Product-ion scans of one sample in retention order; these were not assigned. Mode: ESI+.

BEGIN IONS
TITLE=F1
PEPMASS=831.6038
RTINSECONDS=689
831.604 100
323.285 1
117.063 1
186.102 1
447.290 1
END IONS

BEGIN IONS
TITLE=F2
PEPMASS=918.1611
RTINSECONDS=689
918.161 100
226.932 6
916.647 5
888.631 3
889.136 3
321.269 3
832.104 3
831.601 2
889.638 2
313.186 2
832.603 2
175.112 1
915.715 1
389.241 1
186.102 1
916.165 1
375.275 1
782.212 1
157.080 1
783.198 1
227.936 1
915.186 1
END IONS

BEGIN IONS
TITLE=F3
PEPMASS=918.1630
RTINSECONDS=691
918.163 100
889.143 5
916.662 4
226.934 3
117.063 2
889.636 2
832.107 2
888.635 2
186.102 1
831.601 1
321.265 1
915.152 1
362.917 1
915.688 1
916.157 1
233.157 1
832.606 1
503.318 1
363.921 1
389.209 1
890.135 1
379.323 1
END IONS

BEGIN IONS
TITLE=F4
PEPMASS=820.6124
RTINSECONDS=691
819.095 100
818.592 67
817.237 52
816.902 43
323.284 42
817.569 28
157.077 14
226.932 13
447.286 13
816.570 12
175.110 10
233.159 10
117.061 9
505.333 7
818.212 7
324.286 7
186.101 6
363.320 6
545.365 6
487.315 6
115.046 6
711.550 6
END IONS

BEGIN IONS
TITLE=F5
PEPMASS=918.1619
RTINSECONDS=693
918.161 100
916.650 5
226.935 3
832.105 3
832.607 3
888.642 3
186.102 3
175.110 2
889.138 2
321.267 2
915.683 1
915.178 1
783.188 1
158.943 1
831.614 1
346.759 1
887.126 1
861.954 1
101.065 1
861.624 1
889.638 1
738.490 1
END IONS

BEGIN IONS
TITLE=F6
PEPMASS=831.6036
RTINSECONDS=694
831.604 100
323.283 2
117.062 1
186.104 1
END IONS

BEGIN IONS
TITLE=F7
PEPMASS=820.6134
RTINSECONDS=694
819.096 100
818.595 86
816.903 72
323.285 63
817.237 53
817.571 36
324.285 26
175.110 23
447.288 23
117.060 22
817.901 21
816.574 17
818.223 15
381.334 13
233.152 12
226.936 11
186.104 9
157.079 8
389.242 8
313.186 7
429.272 7
654.502 7
END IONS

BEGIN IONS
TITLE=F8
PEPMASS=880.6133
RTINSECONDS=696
880.613 100
226.935 10
861.264 9
861.937 7
860.929 7
389.245 5
467.807 5
186.101 5
554.362 5
878.622 4
853.604 4
496.328 4
832.101 3
227.941 3
831.615 3
861.596 3
877.597 3
117.060 3
554.869 3
286.843 3
472.926 3
235.139 3
END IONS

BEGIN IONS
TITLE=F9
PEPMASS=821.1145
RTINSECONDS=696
818.594 100
323.283 65
819.097 62
819.599 36
817.233 31
817.565 28
117.062 21
324.283 20
447.284 19
226.935 18
389.252 13
186.106 13
233.156 12
381.334 12
175.111 12
101.065 11
743.529 10
157.078 9
503.315 9
816.896 9
177.095 9
487.323 8
END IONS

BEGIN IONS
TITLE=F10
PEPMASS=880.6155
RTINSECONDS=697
880.614 100
861.267 8
861.595 6
878.626 5
737.509 5
226.933 5
496.326 5
831.593 4
186.103 3
860.928 3
409.258 3
117.063 3
380.235 3
861.938 3
583.856 3
438.278 3
496.822 2
743.027 2
853.582 2
233.156 2
615.149 2
795.552 2
END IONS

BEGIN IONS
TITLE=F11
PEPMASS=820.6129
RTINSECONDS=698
816.900 100
818.595 81
817.239 80
819.103 68
323.283 64
817.572 43
226.932 30
157.096 18
447.284 17
743.535 17
817.900 16
381.327 16
769.575 16
117.064 15
816.565 15
186.104 14
157.078 14
818.221 13
175.107 12
233.153 11
487.317 11
324.290 11
END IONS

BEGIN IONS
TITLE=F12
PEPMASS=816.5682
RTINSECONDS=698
816.569 100
323.285 20
226.937 15
117.062 13
769.580 8
233.161 7
487.319 7
429.269 6
177.097 6
99.046 6
777.534 6
157.098 5
175.110 5
814.587 5
447.287 5
324.294 5
389.241 5
814.232 5
545.367 5
371.231 4
563.394 4
661.458 4
END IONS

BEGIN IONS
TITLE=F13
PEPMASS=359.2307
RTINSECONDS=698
359.231 100
90.944 11
158.942 11
226.930 6
191.011 4
222.955 3
END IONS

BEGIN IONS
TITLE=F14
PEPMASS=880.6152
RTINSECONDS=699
880.614 100
861.271 7
226.935 6
878.624 5
438.286 5
860.911 5
679.463 4
215.121 4
525.350 3
409.257 3
255.142 3
525.845 3
554.378 3
313.186 2
861.610 2
795.551 2
467.094 2
865.646 2
342.211 2
409.763 2
467.307 2
583.900 2
END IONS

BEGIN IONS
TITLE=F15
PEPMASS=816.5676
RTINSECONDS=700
816.567 100
323.289 9
226.934 9
117.063 7
487.327 6
175.114 5
505.324 4
814.582 4
447.282 4
429.273 4
777.533 4
603.407 3
583.386 3
545.377 3
814.070 3
719.496 3
215.145 3
574.387 3
331.198 3
371.235 3
563.373 2
769.581 2
END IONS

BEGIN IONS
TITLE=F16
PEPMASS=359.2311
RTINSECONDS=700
359.232 100
90.943 22
158.939 12
156.964 8
226.930 5
357.189 4
END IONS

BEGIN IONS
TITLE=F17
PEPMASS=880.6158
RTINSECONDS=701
880.617 100
226.934 6
878.626 4
409.259 3
186.102 3
554.871 3
860.935 3
861.941 3
505.333 3
583.403 3
157.078 2
861.265 2
496.322 2
877.619 2
699.488 2
273.183 2
641.421 2
853.605 2
670.458 2
612.921 2
554.372 2
379.229 2
END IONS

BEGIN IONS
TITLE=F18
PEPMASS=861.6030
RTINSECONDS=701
861.607 100
859.614 75
832.106 68
831.605 55
832.608 16
858.607 12
226.935 11
833.113 7
467.312 7
859.107 6
587.560 6
409.254 6
233.155 5
496.327 5
796.581 4
380.236 4
816.913 4
177.102 4
319.099 4
640.430 3
858.258 3
496.820 3
END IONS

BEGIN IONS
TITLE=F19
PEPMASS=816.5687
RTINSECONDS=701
816.571 100
117.062 11
157.102 7
323.282 7
226.934 6
175.113 6
99.046 5
206.119 4
679.468 4
711.538 4
215.134 4
487.319 4
389.244 3
737.517 3
234.160 3
612.900 3
505.330 3
324.288 3
814.581 3
177.095 3
506.327 3
546.357 3
END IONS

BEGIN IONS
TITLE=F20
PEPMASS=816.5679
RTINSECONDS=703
816.570 100
323.284 11
117.063 8
226.933 8
177.096 6
487.320 5
603.408 5
447.287 4
814.573 4
389.239 4
429.276 3
87.011 3
324.287 3
175.109 3
467.300 3
305.267 3
769.587 3
372.235 3
458.304 3
545.363 3
505.328 3
99.050 3
END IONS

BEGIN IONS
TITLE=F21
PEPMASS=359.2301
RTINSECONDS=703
359.232 100
90.943 26
158.941 23
156.964 8
357.199 5
END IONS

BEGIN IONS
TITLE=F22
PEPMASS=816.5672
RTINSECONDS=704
816.567 100
323.282 11
226.935 10
175.107 5
233.156 5
117.062 3
814.567 3
389.246 3
603.407 3
186.103 3
215.125 3
99.046 3
158.939 3
381.325 3
400.254 3
157.078 2
598.435 2
458.292 2
429.261 2
633.435 2
438.280 2
525.382 2
END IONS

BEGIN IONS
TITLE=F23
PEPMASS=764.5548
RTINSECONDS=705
764.555 100
226.934 8
760.869 3
254.964 2
292.958 2
761.531 2
559.515 2
359.238 2
761.798 1
END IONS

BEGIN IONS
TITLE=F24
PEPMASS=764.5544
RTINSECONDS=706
764.554 100
226.931 4
559.517 2
157.099 2
101.037 2
90.942 2
633.146 2
598.420 1
362.916 1
294.925 1
760.857 1
762.861 1
464.340 1
END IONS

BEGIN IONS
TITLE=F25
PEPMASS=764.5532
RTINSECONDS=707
764.555 100
226.934 8
101.041 3
309.023 2
559.509 2
64.942 2
323.282 2
158.939 2
763.036 1
324.290 1
625.331 1
700.988 1
422.879 1
END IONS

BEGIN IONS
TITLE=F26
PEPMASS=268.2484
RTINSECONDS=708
186.201 100
226.236 79
227.241 40
134.977 24
138.106 24
153.039 21
111.088 21
END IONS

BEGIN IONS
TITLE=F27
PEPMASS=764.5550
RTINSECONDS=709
764.557 100
226.937 3
323.286 3
177.094 2
371.230 2
545.377 1
633.155 1
762.067 1
215.144 1
487.319 1
623.916 1
381.330 1
744.050 1
763.043 1
743.533 1
END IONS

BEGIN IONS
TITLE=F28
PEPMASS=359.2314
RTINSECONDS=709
359.231 100
158.941 16
90.943 12
226.940 5
END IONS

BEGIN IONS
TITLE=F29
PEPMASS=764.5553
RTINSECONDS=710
764.557 100
226.934 4
158.939 4
157.100 4
323.285 4
633.151 3
101.042 2
99.047 2
324.293 2
429.279 1
761.346 1
END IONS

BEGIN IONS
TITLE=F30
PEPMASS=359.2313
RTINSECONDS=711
359.231 100
90.943 12
357.189 5
271.079 4
158.938 4
END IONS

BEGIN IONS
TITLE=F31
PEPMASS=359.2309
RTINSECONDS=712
359.231 100
158.940 8
90.945 7
226.932 5
357.193 5
END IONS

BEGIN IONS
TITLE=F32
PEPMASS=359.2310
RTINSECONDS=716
359.231 100
90.944 9
158.941 6
END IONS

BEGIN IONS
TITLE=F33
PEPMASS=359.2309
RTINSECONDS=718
359.230 100
90.945 14
158.940 7
226.932 6
293.129 5
357.193 4
END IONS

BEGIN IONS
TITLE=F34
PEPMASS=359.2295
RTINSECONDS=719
359.230 100
90.943 13
158.940 10
226.934 8
156.964 5
END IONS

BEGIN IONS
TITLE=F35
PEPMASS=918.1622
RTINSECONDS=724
918.161 100
916.653 21
915.680 3
915.169 3
916.156 2
117.061 2
321.260 2
916.239 2
777.554 2
404.303 1
581.411 1
851.119 1
END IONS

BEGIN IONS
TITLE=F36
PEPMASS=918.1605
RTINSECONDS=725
918.161 100
916.652 28
157.079 3
916.188 3
215.127 3
321.274 3
375.269 3
99.051 3
158.941 2
781.191 2
226.931 2
447.285 2
767.564 2
371.236 2
440.947 2
186.115 2
END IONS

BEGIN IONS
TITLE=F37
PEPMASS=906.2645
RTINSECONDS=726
355.060 100
429.084 85
239.078 51
359.020 50
430.083 42
299.049 39
356.062 27
431.080 21
357.059 19
221.065 18
225.026 17
300.051 14
341.008 13
149.021 13
167.032 12
281.038 11
360.020 11
415.031 10
432.081 10
301.046 10
284.996 9
295.090 8
END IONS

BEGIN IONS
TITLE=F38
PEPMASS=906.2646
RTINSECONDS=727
355.060 100
429.083 76
359.020 62
239.079 58
299.049 54
356.061 46
221.066 31
430.082 29
341.012 25
431.082 22
225.026 22
357.057 20
240.078 19
281.037 17
149.021 16
285.000 15
415.030 14
167.033 13
300.051 13
226.934 10
360.020 9
241.077 9
END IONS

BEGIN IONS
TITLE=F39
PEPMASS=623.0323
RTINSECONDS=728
623.031 100
540.004 88
558.014 31
477.985 30
475.989 17
393.963 16
455.983 13
331.944 11
415.966 11
413.973 10
541.005 6
478.981 6
158.941 6
351.951 5
289.931 5
457.971 4
END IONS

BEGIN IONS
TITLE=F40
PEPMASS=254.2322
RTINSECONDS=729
212.218 100
254.233 24
213.223 19
156.150 16
109.073 8
97.069 8
193.174 6
210.204 6
83.051 6
100.082 5
99.072 5
212.179 5
97.056 4
142.135 4
END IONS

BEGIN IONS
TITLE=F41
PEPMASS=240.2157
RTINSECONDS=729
198.201 100
199.206 13
83.052 12
123.089 12
240.213 11
69.032 9
100.079 7
114.100 6
179.160 5
197.180 4
109.072 4
END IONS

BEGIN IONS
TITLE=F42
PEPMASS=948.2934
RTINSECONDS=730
226.934 100
336.917 40
200.931 37
164.897 31
472.896 29
262.873 27
404.906 26
158.940 25
540.887 19
608.884 16
59.022 15
429.081 9
356.060 8
362.918 8
216.904 7
430.905 6
242.925 6
197.007 6
456.832 6
355.075 6
676.855 6
917.154 6
END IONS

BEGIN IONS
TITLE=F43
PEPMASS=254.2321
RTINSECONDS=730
212.218 100
213.222 17
254.233 16
210.203 7
83.051 7
123.088 5
111.087 5
184.868 5
109.069 5
114.099 4
69.033 4
100.080 4
156.152 3
139.122 3
84.047 3
215.110 3
95.052 3
173.071 3
126.096 3
142.140 3
97.070 2
98.029 2
END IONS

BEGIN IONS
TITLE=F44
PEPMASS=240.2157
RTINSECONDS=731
198.201 100
199.204 12
240.217 11
69.033 8
97.070 7
128.115 6
83.052 6
137.106 5
81.034 4
100.081 4
123.088 4
142.133 3
114.098 3
125.102 3
72.041 3
143.136 3
158.052 2
197.184 2
238.090 2
115.103 2
196.185 2
END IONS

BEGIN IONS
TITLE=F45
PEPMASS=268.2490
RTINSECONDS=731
226.235 100
186.200 49
83.051 16
227.241 10
268.247 9
69.033 8
102.097 7
142.129 6
109.073 5
184.183 5
100.082 5
95.053 4
121.048 4
225.224 4
182.131 4
111.087 4
137.108 3
199.078 3
266.086 3
128.115 3
156.155 3
97.069 3
END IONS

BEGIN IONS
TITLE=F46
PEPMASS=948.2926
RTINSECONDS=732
226.934 100
200.933 74
336.914 70
472.898 68
404.908 62
540.887 31
158.940 29
608.873 24
59.022 19
362.915 19
430.909 19
262.873 16
456.837 15
676.867 15
90.944 14
227.939 13
651.872 11
609.803 10
744.844 9
142.913 9
243.925 9
473.831 9
END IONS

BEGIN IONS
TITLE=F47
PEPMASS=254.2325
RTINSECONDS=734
212.219 100
213.222 14
254.232 13
109.071 6
123.085 5
210.203 4
173.057 4
114.097 4
83.052 4
95.054 4
140.117 4
213.097 3
172.061 3
184.864 3
96.905 3
69.030 3
115.933 3
214.094 3
98.066 2
142.130 2
156.154 2
84.051 2
END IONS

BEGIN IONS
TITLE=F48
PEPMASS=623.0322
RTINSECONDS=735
623.031 100
540.004 74
477.986 30
558.016 29
475.989 18
455.982 17
393.962 16
415.967 11
413.968 11
541.007 9
331.944 9
351.948 6
353.947 5
287.934 4
457.980 4
289.929 4
269.921 4
END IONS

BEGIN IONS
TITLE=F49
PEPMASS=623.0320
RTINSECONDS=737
623.032 100
540.004 80
477.986 30
558.015 29
475.989 18
393.964 16
455.982 14
413.970 10
541.006 9
331.943 9
415.967 9
457.979 6
289.930 5
351.949 5
395.959 4
END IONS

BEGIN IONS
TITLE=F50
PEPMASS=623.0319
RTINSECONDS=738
623.032 100
540.004 88
477.985 30
558.015 29
393.963 20
475.990 17
455.983 15
413.970 13
415.967 10
331.944 10
541.008 8
351.951 7
289.929 5
478.981 4
457.982 4
329.946 4
373.956 4
END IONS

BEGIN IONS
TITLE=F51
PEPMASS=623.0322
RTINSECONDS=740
623.033 100
540.004 82
477.985 30
558.016 26
393.964 19
455.982 18
475.990 17
413.971 14
415.966 11
331.944 10
541.006 8
351.951 7
289.930 7
457.979 6
353.946 5
373.954 5
269.922 4
329.947 4
291.925 4
395.960 4
290.914 4
559.018 4
END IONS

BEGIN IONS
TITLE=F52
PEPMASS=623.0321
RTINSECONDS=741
623.032 100
540.003 91
477.985 35
558.016 32
393.963 23
475.989 21
455.983 19
413.970 16
331.943 11
415.965 11
541.006 10
351.951 9
289.931 8
457.978 5
353.946 5
287.934 4
333.939 4
269.923 4
395.959 4
373.955 4
END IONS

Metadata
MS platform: maXis
Run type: blank
Method: C18 reversed phase, ESI, maXis Q-TOF
Study: Cyanobacteria extracts and fractions - LC-MSMS
